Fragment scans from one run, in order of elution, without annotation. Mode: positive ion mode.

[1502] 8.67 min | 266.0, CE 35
225.1(1)
247.0(1)
249.1(100)

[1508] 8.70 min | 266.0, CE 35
225.0(1)
247.2(1)
249.1(100)

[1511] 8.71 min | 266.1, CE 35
224.8(2)
247.1(1)
249.0(100)

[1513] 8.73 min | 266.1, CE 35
224.9(1)
249.1(100)

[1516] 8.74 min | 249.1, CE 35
97.1(1)
101.1(6)
115.0(37)
116.2(1)
117.1(11)
133.0(1)
135.0(1)
173.0(100)
174.1(4)
175.0(5)
191.1(1)
204.8(1)
208.0(3)
231.1(6)

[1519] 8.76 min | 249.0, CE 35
97.2(1)
101.0(7)
115.0(33)
116.4(1)
117.2(13)
133.0(1)
173.0(100)
174.3(5)
175.2(6)
191.0(2)
204.8(1)
208.0(3)
231.2(6)
232.1(1)

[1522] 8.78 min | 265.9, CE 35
225.0(1)
247.2(2)
249.0(100)

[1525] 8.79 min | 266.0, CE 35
225.0(1)
238.0(1)
247.1(2)
249.1(100)

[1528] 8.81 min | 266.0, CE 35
213.1(1)
219.1(1)
225.0(1)
247.0(2)
249.1(100)

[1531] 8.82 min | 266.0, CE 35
224.9(1)
247.1(1)
249.1(100)

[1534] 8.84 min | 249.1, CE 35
101.0(7)
115.0(31)
117.1(13)
133.1(2)
159.2(1)
173.0(100)
174.0(2)
175.0(6)
207.9(2)
230.5(2)
231.2(4)

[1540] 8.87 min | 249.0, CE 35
101.1(6)
115.0(34)
117.0(12)
133.1(1)
173.0(100)
174.1(1)
175.0(6)
191.1(1)
193.2(1)
204.1(1)
204.9(1)
208.0(3)
231.1(6)

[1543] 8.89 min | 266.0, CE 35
225.0(2)
249.2(100)

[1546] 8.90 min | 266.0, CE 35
225.1(1)
247.1(1)
249.1(100)

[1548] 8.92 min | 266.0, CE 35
224.8(2)
249.1(100)

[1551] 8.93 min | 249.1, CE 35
101.0(6)
115.0(35)
116.2(2)
117.0(14)
133.0(1)
173.0(100)
174.1(6)
175.0(7)
191.1(2)
205.1(1)
208.0(3)
230.9(6)

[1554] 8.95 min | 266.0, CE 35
225.0(1)
249.1(100)

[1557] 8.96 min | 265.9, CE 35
219.0(1)
225.2(2)
247.1(1)
249.0(100)

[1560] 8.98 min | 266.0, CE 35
225.1(2)
247.1(1)
249.0(100)

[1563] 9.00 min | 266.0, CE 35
225.0(1)
247.0(1)
249.0(100)

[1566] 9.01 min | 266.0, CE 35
249.1(100)

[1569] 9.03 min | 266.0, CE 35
213.2(1)
225.1(2)
249.1(100)

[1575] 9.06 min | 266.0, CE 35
219.1(1)
247.0(1)
249.1(100)

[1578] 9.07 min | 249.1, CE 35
101.1(7)
115.0(32)
117.0(11)
132.9(2)
159.2(1)
173.0(100)
174.0(3)
175.1(7)
204.8(1)
208.0(5)
231.0(5)

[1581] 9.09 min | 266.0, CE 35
238.0(1)
247.0(2)
249.1(100)

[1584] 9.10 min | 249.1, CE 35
101.0(5)
115.0(34)
116.1(1)
117.1(13)
133.0(2)
163.0(1)
173.0(100)
174.1(5)
175.0(5)
191.1(1)
204.8(1)
207.4(1)
208.1(3)
230.6(1)
231.3(4)

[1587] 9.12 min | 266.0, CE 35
249.1(100)

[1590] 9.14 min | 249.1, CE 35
101.0(6)
115.0(32)
116.4(3)
117.2(9)
133.1(2)
162.7(1)
173.0(100)
174.1(5)
175.1(7)
191.1(1)
208.0(4)
230.8(6)
232.0(1)

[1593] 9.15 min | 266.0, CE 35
225.0(1)
238.0(1)
249.0(100)

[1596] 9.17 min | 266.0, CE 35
225.0(1)
238.0(1)
248.6(13)
249.2(100)

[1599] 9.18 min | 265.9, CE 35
225.1(2)
249.1(100)

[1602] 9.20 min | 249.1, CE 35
101.1(4)
115.0(34)
116.3(1)
117.1(12)
133.1(2)
135.1(1)
173.0(100)
174.2(5)
175.2(7)
191.1(1)
204.6(1)
208.0(3)
230.4(1)
231.0(6)

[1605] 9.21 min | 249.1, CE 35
100.9(6)
115.0(32)
116.0(1)
117.1(11)
173.0(100)
174.1(5)
175.0(5)
191.0(1)
204.8(1)
208.0(3)
231.0(5)
232.1(1)

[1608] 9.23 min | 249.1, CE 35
101.0(5)
115.0(35)
116.0(1)
117.0(12)
133.0(1)
159.1(1)
173.0(100)
174.0(5)
175.1(7)
191.1(1)
207.9(4)
230.9(6)

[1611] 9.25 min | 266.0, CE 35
225.1(1)
247.2(2)
249.0(100)

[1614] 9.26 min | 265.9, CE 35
225.1(1)
244.3(1)
249.1(100)

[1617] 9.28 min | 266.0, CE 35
225.0(2)
247.0(1)
249.1(100)

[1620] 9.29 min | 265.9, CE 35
225.1(1)
249.0(100)

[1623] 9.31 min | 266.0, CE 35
224.1(1)
225.1(1)
249.0(100)

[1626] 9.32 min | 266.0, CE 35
223.9(1)
225.1(1)
249.0(100)

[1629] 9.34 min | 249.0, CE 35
101.0(5)
114.9(31)
117.0(12)
133.0(2)
173.0(100)
174.2(3)
175.1(4)
191.2(1)
204.6(2)
207.2(1)
208.0(3)
231.1(7)

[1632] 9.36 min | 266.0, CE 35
225.1(1)
249.0(100)

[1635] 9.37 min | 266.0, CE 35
249.0(100)

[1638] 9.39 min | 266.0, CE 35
238.1(1)
247.0(1)
249.0(100)

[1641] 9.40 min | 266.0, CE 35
249.0(100)

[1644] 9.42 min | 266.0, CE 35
213.1(1)
225.1(1)
247.1(1)
249.0(100)

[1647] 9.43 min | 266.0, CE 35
214.1(1)
219.0(2)
225.0(1)
249.0(100)

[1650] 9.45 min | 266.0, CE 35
225.0(1)
249.1(100)

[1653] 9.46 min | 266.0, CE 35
249.1(100)

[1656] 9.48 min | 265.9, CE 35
247.1(1)
249.1(100)

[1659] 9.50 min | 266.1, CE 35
249.0(100)

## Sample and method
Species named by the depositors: Lotus japonicus
MS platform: LTQ-FT (Thermo Fisher Scientific)
Sample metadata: ecotype: MG-20; tissue: leaf; organism: Lotus japonicus
Project: Metabolic profiling of flavonoids in Lotus japonicus
Accession: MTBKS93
